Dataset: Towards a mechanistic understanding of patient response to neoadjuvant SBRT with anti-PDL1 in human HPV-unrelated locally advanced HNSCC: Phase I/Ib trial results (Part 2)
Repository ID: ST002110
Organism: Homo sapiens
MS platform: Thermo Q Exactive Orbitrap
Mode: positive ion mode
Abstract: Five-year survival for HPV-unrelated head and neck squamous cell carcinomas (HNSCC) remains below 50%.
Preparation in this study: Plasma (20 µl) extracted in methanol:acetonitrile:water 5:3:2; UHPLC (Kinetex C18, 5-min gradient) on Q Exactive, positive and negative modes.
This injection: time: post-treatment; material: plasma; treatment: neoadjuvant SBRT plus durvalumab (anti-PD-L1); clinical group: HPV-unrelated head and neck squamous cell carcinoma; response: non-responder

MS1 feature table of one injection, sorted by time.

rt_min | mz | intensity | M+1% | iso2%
3.73 | 247.166 | 7.1e4 | 15 | -
3.73 | 150.128 | 6.0e4 | 11 | -
3.73 | 107.967 | 5.2e4 | - | -
3.73 | 86.096 | 4.6e4 | - | -
3.73 | 138.906 | 4.4e4 | - | -
3.73 | 148.935 | 4.3e4 | - | -
3.73 | 123.971 | 4.3e4 | - | -
3.73 | 96.922 | 4.2e4 | - | -
3.73 | 162.907 | 3.5e4 | - | -
3.73 | 206.894 | 3.1e4 | - | -
3.73 | 148.993 | 2.9e4 | - | -
3.73 | 140.903 | 2.6e4 | - | -
3.73 | 121.966 | 2.3e4 | - | -
3.73 | 208.891 | 2.1e4 | - | -
3.73 | 196.865 | 1.9e4 | - | -
3.73 | 190.902 | 1.8e4 | - | -
3.73 | 165.925 | 1.7e4 | - | -
3.73 | 118.122 | 1.7e4 | - | -
3.73 | 231.928 | 1.7e4 | - | -
3.73 | 185.115 | 1.6e4 | - | -
3.73 | 150.932 | 1.6e4 | - | -
3.73 | 198.862 | 1.5e4 | - | -
3.73 | 194.117 | 1.5e4 | - | -
3.73 | 306.819 | 1.3e4 | - | -
3.73 | 199.990 | 1.2e4 | - | -
3.73 | 352.897 | 1.1e4 | - | -
3.73 | 130.159 | 1.1e4 | - | -
3.73 | 220.865 | 1.1e4 | - | -
3.73 | 274.881 | 1.0e4 | - | -
3.73 | 165.113 | 9.0e3 | - | -
3.73 | 79.990 | 8.8e3 | - | -
3.73 | 262.180 | 8.6e3 | - | -
3.73 | 258.889 | 8.3e3 | - | -
3.73 | 174.938 | 8.3e3 | - | -
3.73 | 636.758 | 8.2e3 | - | -
3.73 | 256.820 | 8.1e3 | - | -
3.73 | 110.071 | 7.8e3 | - | -
3.73 | 254.823 | 7.8e3 | - | -
3.73 | 106.039 | 7.6e3 | - | -
3.73 | 308.816 | 7.3e3 | - | -
3.73 | 171.185 | 7.2e3 | - | -
3.73 | 123.964 | 7.1e3 | - | -
3.73 | 116.082 | 6.8e3 | - | -
3.73 | 116.107 | 6.6e3 | - | -
3.73 | 250.177 | 6.3e3 | - | -
3.73 | 223.884 | 6.3e3 | - | -
3.73 | 90.091 | 6.2e3 | - | -
3.73 | 248.860 | 6.2e3 | - | -
3.73 | 141.102 | 5.8e3 | - | -
3.73 | 242.847 | 5.6e3 | - | -
3.73 | 137.096 | 5.5e3 | - | -
3.73 | 167.922 | 5.4e3 | - | -
3.73 | 266.849 | 5.1e3 | - | -
3.73 | 342.868 | 5.1e3 | - | -
3.73 | 106.000 | 4.9e3 | - | -
3.73 | 122.924 | 4.9e3 | - | -
3.73 | 222.867 | 4.7e3 | - | -
3.73 | 112.112 | 4.6e3 | - | -
3.73 | 163.907 | 4.5e3 | - | -
3.73 | 264.852 | 4.4e3 | - | -
3.73 | 129.102 | 4.3e3 | - | -
3.73 | 225.881 | 4.2e3 | - | -
3.73 | 222.862 | 4.1e3 | - | -
3.73 | 132.987 | 4.0e3 | - | -
3.73 | 78.031 | 3.9e3 | - | -
3.73 | 225.915 | 3.9e3 | - | -
3.73 | 138.102 | 3.8e3 | - | -
3.73 | 120.102 | 3.7e3 | - | -
3.73 | 790.534 | 3.6e3 | - | -
3.73 | 142.900 | 3.5e3 | - | -
3.73 | 178.122 | 3.5e3 | - | -
3.73 | 332.839 | 3.5e3 | - | -
3.73 | 174.128 | 3.4e3 | - | -
3.73 | 127.086 | 3.1e3 | - | -
3.73 | 316.938 | 3.1e3 | - | -
3.73 | 164.143 | 3.0e3 | - | -
3.73 | 658.740 | 3.0e3 | - | -
3.73 | 125.107 | 2.9e3 | - | -
3.73 | 192.138 | 2.8e3 | - | -
3.73 | 281.842 | 2.6e3 | - | -
3.73 | 856.580 | 2.5e3 | - | -
3.73 | 651.215 | 2.4e3 | - | -
3.73 | 288.852 | 2.4e3 | - | -
3.73 | 316.776 | 2.1e3 | - | -
3.73 | 130.098 | 2.0e3 | - | -
3.74 | 226.951 | 1.3e5 | 4 | -
3.74 | 216.922 | 1.1e5 | 3 | 35
3.74 | 69.045 | 1.0e5 | 3 | -
3.74 | 132.003 | 9.4e4 | 3 | -
3.74 | 153.138 | 8.8e4 | 10 | -
3.74 | 203.933 | 3.8e4 | - | -
3.74 | 236.998 | 3.0e4 | - | -
3.74 | 122.096 | 2.6e4 | - | -
3.74 | 184.889 | 1.5e4 | - | -
3.74 | 136.112 | 1.5e4 | - | -
3.74 | 232.896 | 1.4e4 | - | -
3.74 | 242.925 | 1.3e4 | - | -
3.74 | 98.919 | 1.2e4 | - | -
3.74 | 294.939 | 1.2e4 | - | -
3.74 | 243.941 | 1.1e4 | - | -
3.74 | 258.980 | 9.0e3 | - | -
3.74 | 176.143 | 8.6e3 | - | -
3.74 | 848.537 | 8.5e3 | 47 | -
3.74 | 160.996 | 7.5e3 | - | -
3.74 | 116.143 | 6.8e3 | - | -
3.74 | 276.878 | 6.8e3 | - | -
3.74 | 866.540 | 6.2e3 | 71 | 53
3.74 | 230.894 | 5.7e3 | - | -
3.74 | 233.912 | 5.6e3 | - | -
3.74 | 123.941 | 5.4e3 | - | -
3.74 | 850.554 | 5.3e3 | - | -
3.74 | 788.555 | 5.2e3 | - | -
3.74 | 171.943 | 5.0e3 | - | -
3.74 | 123.091 | 4.9e3 | - | -
3.74 | 876.569 | 4.7e3 | - | -
3.74 | 135.003 | 4.4e3 | - | -
3.74 | 65.019 | 4.2e3 | - | -
3.74 | 182.154 | 4.0e3 | - | -
3.74 | 148.112 | 3.9e3 | - | -
3.74 | 210.977 | 3.8e3 | - | -
3.74 | 900.569 | 3.7e3 | - | -
3.74 | 278.824 | 3.4e3 | - | -
3.74 | 783.514 | 3.3e3 | 50 | -
3.74 | 178.881 | 3.2e3 | - | -
3.74 | 154.880 | 2.8e3 | - | -
3.74 | 519.401 | 2.7e3 | - | -
3.74 | 244.960 | 2.6e3 | - | -
3.75 | 780.551 | 9.4e4 | 55 | -
3.75 | 304.299 | 8.1e4 | 19 | -
3.75 | 230.247 | 6.9e4 | - | -
3.75 | 832.582 | 5.2e4 | 47 | -
3.75 | 725.556 | 3.1e4 | 39 | 13
3.75 | 258.279 | 2.1e4 | - | -
3.75 | 173.201 | 1.9e4 | - | -
3.75 | 194.154 | 1.8e4 | - | -
3.75 | 542.321 | 1.5e4 | - | -
3.75 | 804.551 | 1.5e4 | 42 | -
3.75 | 830.566 | 1.2e4 | 50 | -
3.75 | 94.065 | 1.1e4 | - | -
3.75 | 184.169 | 8.7e3 | - | -
3.75 | 214.253 | 8.1e3 | - | -
3.75 | 225.138 | 7.5e3 | - | -
3.75 | 274.273 | 7.5e3 | - | -
3.75 | 226.216 | 7.3e3 | - | -
3.75 | 128.143 | 6.8e3 | - | -
3.75 | 796.523 | 6.3e3 | 62 | -
3.75 | 890.540 | 6.2e3 | - | -
3.75 | 240.232 | 6.1e3 | - | -
3.75 | 839.512 | 6.0e3 | - | -
3.75 | 254.248 | 5.5e3 | - | -
3.75 | 864.523 | 4.7e3 | - | -
3.75 | 824.555 | 4.5e3 | - | -
3.75 | 135.066 | 4.2e3 | - | -
3.75 | 798.537 | 4.1e3 | - | -
3.75 | 858.597 | 3.6e3 | - | -
3.75 | 835.665 | 3.5e3 | - | -
3.75 | 778.535 | 3.4e3 | - | -
3.75 | 766.536 | 3.0e3 | - | -
3.75 | 137.948 | 2.8e3 | - | -
3.75 | 604.311 | 2.7e3 | - | -
3.75 | 755.539 | 2.7e3 | - | -
3.75 | 751.572 | 2.6e3 | - | -
3.75 | 754.058 | 2.5e3 | - | -
3.76 | 145.170 | 8.0e4 | - | -
3.76 | 100.112 | 4.8e4 | - | -
3.76 | 140.068 | 3.3e4 | - | -
3.76 | 332.331 | 2.5e4 | - | -
3.76 | 284.331 | 1.9e4 | - | -
3.77 | 518.321 | 3.2e4 | - | -
3.78 | 114.558 | 2.5e5 | - | -
3.78 | 343.924 | 1.7e5 | - | -
3.78 | 223.014 | 1.7e5 | - | -
3.78 | 130.035 | 1.6e5 | - | -
3.78 | 423.250 | 8.8e4 | - | -
3.78 | 168.016 | 6.4e4 | - | -
3.79 | 164.067 | 3.7e5 | - | -
3.79 | 204.020 | 3.3e5 | - | -
3.79 | 117.027 | 1.7e5 | - | -
3.79 | 180.044 | 2.6e5 | - | -
3.80 | 328.878 | 1.8e5 | - | -
3.80 | 338.907 | 1.3e5 | - | -
3.80 | 331.875 | 8.4e4 | - | -
3.81 | 224.987 | 4.4e5 | - | -
3.81 | 145.980 | 4.4e5 | - | -
3.81 | 203.021 | 4.1e5 | - | -
3.81 | 95.044 | 3.9e5 | - | -
3.81 | 142.991 | 3.9e5 | - | -
3.81 | 137.998 | 3.8e5 | - | -
3.81 | 100.956 | 3.7e5 | - | -
3.81 | 97.991 | 3.7e5 | - | -
3.81 | 116.517 | 3.6e5 | - | -
3.81 | 118.028 | 3.5e5 | - | -
3.81 | 310.161 | 3.4e5 | - | -
3.81 | 287.632 | 3.4e5 | - | -
3.81 | 131.022 | 3.4e5 | - | -
3.81 | 91.008 | 3.2e5 | - | -
3.81 | 211.010 | 3.2e5 | - | -
3.81 | 167.986 | 3.1e5 | - | -
3.81 | 121.958 | 3.1e5 | - | -
3.81 | 297.645 | 3.1e5 | 62 | -
3.81 | 134.530 | 3.0e5 | - | -
3.81 | 432.763 | 2.9e5 | - | -
3.81 | 92.503 | 2.9e5 | - | -
3.81 | 151.950 | 2.8e5 | - | -
3.81 | 86.559 | 2.8e5 | - | -
3.81 | 146.989 | 2.6e5 | - | -
3.81 | 103.011 | 2.6e5 | - | -
3.81 | 186.000 | 2.5e5 | - | -
3.81 | 326.880 | 2.5e5 | - | -
3.81 | 193.504 | 2.4e5 | - | -
3.81 | 330.876 | 2.4e5 | - | -
3.81 | 125.963 | 2.4e5 | - | -
3.81 | 161.995 | 2.3e5 | - | -
3.81 | 104.030 | 2.3e5 | - | -
3.81 | 354.931 | 2.2e5 | - | -
3.81 | 336.909 | 2.2e5 | - | -
3.81 | 72.990 | 2.2e5 | - | -
3.81 | 339.907 | 2.2e5 | - | -
3.81 | 184.073 | 2.2e5 | - | -
3.81 | 482.323 | 2.2e5 | - | -
3.81 | 341.923 | 2.1e5 | - | -
3.81 | 105.963 | 2.0e5 | - | -
3.81 | 311.162 | 1.9e5 | - | -
3.81 | 204.010 | 1.9e5 | - | -
3.81 | 123.955 | 1.8e5 | - | -
3.81 | 123.049 | 1.8e5 | - | -
3.81 | 95.060 | 1.8e5 | - | -
3.81 | 129.524 | 1.8e5 | - | -
3.81 | 214.982 | 1.8e5 | - | -
3.81 | 114.516 | 1.7e5 | - | -
3.81 | 288.641 | 1.7e5 | - | -
3.81 | 122.964 | 1.6e5 | - | -
3.81 | 289.631 | 1.6e5 | - | -
3.81 | 96.515 | 1.6e5 | - | -
3.81 | 808.583 | 1.5e5 | - | -
3.81 | 230.005 | 1.5e5 | - | -
3.81 | 137.964 | 1.4e5 | - | -
3.81 | 179.990 | 1.4e5 | - | -
3.81 | 145.954 | 1.4e5 | - | -
3.81 | 73.532 | 1.4e5 | - | -
3.81 | 117.015 | 1.4e5 | - | -
3.81 | 329.878 | 1.3e5 | - | -
3.81 | 340.905 | 1.3e5 | - | -
3.81 | 478.328 | 1.3e5 | - | -
3.81 | 141.921 | 1.2e5 | - | -
3.81 | 546.354 | 1.2e5 | - | -
3.81 | 73.989 | 1.1e5 | - | -
3.81 | 227.969 | 1.1e5 | - | -
3.81 | 380.255 | 1.1e5 | - | -
3.81 | 212.986 | 4.4e5 | - | -
3.81 | 192.022 | 4.3e5 | - | -
3.81 | 69.993 | 4.3e5 | - | -
3.81 | 188.978 | 4.2e5 | - | -
3.81 | 297.146 | 4.1e5 | - | -
3.81 | 82.537 | 4.0e5 | - | -
3.81 | 143.959 | 3.7e5 | - | -
3.81 | 133.993 | 3.6e5 | - | -
3.81 | 420.763 | 3.3e5 | - | -
3.81 | 182.962 | 3.2e5 | - | -
3.81 | 221.993 | 3.1e5 | - | -
3.81 | 196.993 | 3.0e5 | - | -
3.81 | 782.569 | 2.8e5 | 43 | -
3.81 | 288.633 | 2.7e5 | - | -
3.81 | 407.747 | 2.6e5 | - | -
3.81 | 203.971 | 2.5e5 | - | -
3.81 | 154.967 | 2.2e5 | - | -
3.81 | 104.955 | 2.1e5 | - | -
3.81 | 95.003 | 2.1e5 | - | -
3.81 | 137.037 | 2.1e5 | - | -
3.81 | 289.132 | 2.0e5 | - | -
3.81 | 317.659 | 1.9e5 | - | -
3.81 | 419.755 | 1.9e5 | - | -
3.81 | 333.913 | 1.8e5 | - | -
3.81 | 311.661 | 1.8e5 | - | -
3.81 | 331.675 | 1.7e5 | - | -
3.81 | 105.009 | 1.6e5 | - | -
3.81 | 125.954 | 1.5e5 | - | -
3.81 | 108.961 | 1.4e5 | - | -
3.81 | 325.881 | 1.4e5 | - | -
3.81 | 408.747 | 1.4e5 | - | -
3.81 | 240.099 | 1.3e5 | - | -
3.81 | 315.929 | 1.3e5 | - | -
3.81 | 418.747 | 1.3e5 | - | -
3.81 | 141.951 | 1.3e5 | - | -
3.81 | 130.958 | 1.3e5 | - | -
3.81 | 125.956 | 1.2e5 | - | -
3.81 | 184.010 | 1.2e5 | - | -
3.81 | 108.523 | 1.2e5 | - | -
3.81 | 320.848 | 1.1e5 | - | -
3.81 | 768.590 | 1.0e5 | - | -
3.81 | 106.952 | 9.9e4 | - | -
3.82 | 70.492 | 3.7e5 | - | -
3.82 | 113.518 | 2.9e5 | - | -
3.82 | 104.008 | 2.4e5 | - | -
3.82 | 343.285 | 2.3e5 | - | -
3.82 | 324.882 | 1.9e5 | - | -
3.82 | 243.002 | 2.3e5 | - | -
3.82 | 152.047 | 1.9e5 | - | -
3.82 | 210.016 | 1.5e5 | - | -
3.82 | 228.013 | 1.5e5 | - | -
3.82 | 206.008 | 1.2e5 | - | -
3.82 | 193.999 | 1.1e5 | - | -
3.83 | 184.013 | 2.0e5 | - | -
3.83 | 125.964 | 1.3e5 | - | -
3.83 | 120.025 | 3.5e5 | - | -
3.83 | 142.967 | 1.2e5 | - | -
3.84 | 184.018 | 2.7e5 | - | -
3.84 | 112.516 | 2.7e5 | - | -
3.84 | 408.246 | 2.1e5 | - | -
3.84 | 173.030 | 1.9e5 | - | -
3.84 | 121.023 | 1.7e5 | - | -
3.84 | 133.930 | 1.5e5 | - | -
3.84 | 88.503 | 1.1e5 | - | -
3.84 | 124.087 | 4.6e5 | - | -
3.84 | 178.949 | 4.2e5 | - | -
3.84 | 117.028 | 3.8e5 | - | -
3.84 | 81.045 | 2.6e5 | - | -
3.84 | 112.522 | 2.6e5 | - | -
3.84 | 125.972 | 2.6e5 | - | -
3.84 | 331.006 | 1.9e5 | - | -
3.84 | 183.985 | 1.8e5 | - | -
3.84 | 100.967 | 1.7e5 | - | -
3.84 | 101.509 | 1.4e5 | - | -
3.84 | 322.884 | 1.3e5 | - | -
3.84 | 369.351 | 1.1e5 | - | -
3.84 | 377.377 | 1.0e5 | - | -
3.85 | 118.527 | 4.2e5 | - | -
3.85 | 102.128 | 3.2e5 | - | -
3.85 | 113.518 | 3.1e5 | - | -
3.85 | 334.911 | 2.4e5 | - | -
3.85 | 325.937 | 2.2e5 | - | -
3.85 | 323.884 | 2.2e5 | - | -
3.85 | 202.010 | 1.5e5 | - | -
3.85 | 203.994 | 1.3e5 | - | -
3.85 | 316.851 | 9.1e4 | - | -
3.85 | 79.498 | 3.8e5 | - | -
3.85 | 134.032 | 1.5e5 | - | -
3.86 | 208.020 | 2.8e5 | - | -
3.86 | 132.056 | 1.6e5 | - | -
3.86 | 286.906 | 1.6e5 | - | -
3.86 | 244.997 | 9.8e4 | - | -
3.86 | 125.954 | 8.8e4 | - | -
3.87 | 129.536 | 2.7e5 | - | -
3.87 | 217.984 | 2.1e5 | - | -
3.87 | 303.826 | 6.9e4 | - | -
3.87 | 119.957 | 1.0e5 | - | -
3.88 | 284.910 | 4.1e5 | - | -
3.88 | 70.991 | 1.7e5 | - | -
3.88 | 194.096 | 1.6e5 | - | -
3.88 | 134.928 | 1.6e5 | - | -
3.88 | 349.007 | 1.4e5 | - | -
3.88 | 187.981 | 1.2e5 | - | -
3.88 | 103.050 | 1.1e5 | - | -
3.88 | 176.991 | 1.1e5 | - | -
3.88 | 92.006 | 1.1e5 | - | -
3.88 | 184.023 | 1.0e5 | - | -
3.88 | 90.503 | 1.0e5 | - | -
3.88 | 84.066 | 1.0e5 | - | -
3.88 | 137.964 | 9.1e4 | - | -
3.88 | 177.956 | 7.2e4 | - | -
3.88 | 125.964 | 1.4e5 | - | -
3.88 | 315.852 | 8.2e4 | - | -
3.88 | 139.924 | 6.8e4 | - | -
3.90 | 202.973 | 3.7e5 | - | -
3.90 | 113.518 | 2.9e5 | - | -
3.90 | 72.937 | 2.1e5 | - | -
3.90 | 198.007 | 1.5e5 | - | -
3.90 | 119.514 | 7.9e4 | - | -
3.91 | 244.000 | 1.7e5 | - | -
3.91 | 113.071 | 5.6e4 | - | -
3.91 | 114.518 | 1.5e5 | - | -
3.91 | 151.005 | 6.2e4 | - | -
3.92 | 280.915 | 3.8e5 | - | -
3.92 | 72.937 | 3.1e5 | - | -
3.92 | 311.855 | 2.2e5 | - | -
3.92 | 614.776 | 1.6e5 | - | -
3.92 | 254.915 | 1.3e5 | - | -
3.92 | 195.087 | 1.0e5 | - | -
3.92 | 117.529 | 9.8e4 | - | -
3.92 | 307.889 | 9.1e4 | - | -
3.92 | 249.913 | 8.1e4 | - | -
3.92 | 89.002 | 7.5e4 | - | -
3.92 | 150.128 | 5.8e4 | - | -
3.92 | 131.035 | 4.1e5 | - | -
3.92 | 90.007 | 4.0e5 | - | -
3.92 | 241.001 | 3.3e5 | - | -
3.92 | 375.878 | 1.5e5 | - | -
3.92 | 88.112 | 1.3e5 | - | -
3.92 | 181.993 | 1.1e5 | - | -
3.92 | 173.953 | 8.5e4 | - | -
3.93 | 120.025 | 3.6e5 | - | -
3.93 | 183.982 | 8.5e4 | - | -
3.93 | 344.851 | 8.4e4 | - | -
3.93 | 166.004 | 2.8e5 | - | -
3.93 | 114.518 | 1.3e5 | - | -
3.93 | 142.959 | 1.3e5 | - | -
3.93 | 100.932 | 1.0e5 | - | -
3.93 | 486.960 | 8.9e4 | - | -
3.94 | 187.007 | 8.5e4 | - | -
3.94 | 98.016 | 2.1e5 | - | -
